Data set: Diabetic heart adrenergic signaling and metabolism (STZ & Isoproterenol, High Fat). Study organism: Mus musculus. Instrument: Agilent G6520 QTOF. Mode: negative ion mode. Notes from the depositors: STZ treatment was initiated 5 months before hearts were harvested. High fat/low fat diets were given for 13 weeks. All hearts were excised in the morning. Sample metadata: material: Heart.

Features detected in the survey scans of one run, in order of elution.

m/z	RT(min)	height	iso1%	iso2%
202.043	34.26	7.4e2	-	-
938.962	34.28	8.3e2	-	-
234.982	34.28	8.3e2	-	-
262.990	34.30	1.1e3	-	-
265.012	34.30	1.0e3	-	-
290.047	34.30	6.8e2	-	-
230.902	34.33	8.5e2	-	-
345.071	34.35	1.2e3	-	-
230.972	34.36	8.8e2	-	-
318.132	34.40	8.5e2	-	-
407.138	34.41	7.2e2	-	-
302.910	34.41	6.8e2	-	-
290.042	34.41	6.7e2	-	-
193.043	34.43	1.1e3	-	-
259.906	34.43	1.0e3	-	-
422.213	34.43	7.9e2	-	-
291.079	34.43	7.6e2	-	-
1121.983	34.45	7.4e2	-	-
192.056	34.45	7.0e2	-	-
1121.970	34.48	1.0e3	-	-
603.933	34.48	7.2e2	-	-
180.979	34.48	6.8e2	-	-
318.864	34.50	9.1e2	-	-
193.042	34.51	8.8e2	-	-
261.108	34.53	6.7e2	-	-
120.029	34.56	7.7e2	-	-
430.954	34.59	8.6e2	-	-
262.991	34.61	1.3e3	-	-
290.048	34.63	7.5e2	-	-
345.070	34.68	1.1e3	-	-
265.011	34.71	7.5e2	-	-
261.043	34.73	6.9e2	-	-
249.025	34.74	1.3e3	-	-
193.044	34.74	1.2e3	-	-
407.136	34.74	7.8e2	-	-
234.984	34.78	8.7e2	-	-
156.938	34.78	8.6e2	-	-
329.075	34.88	7.1e2	-	-
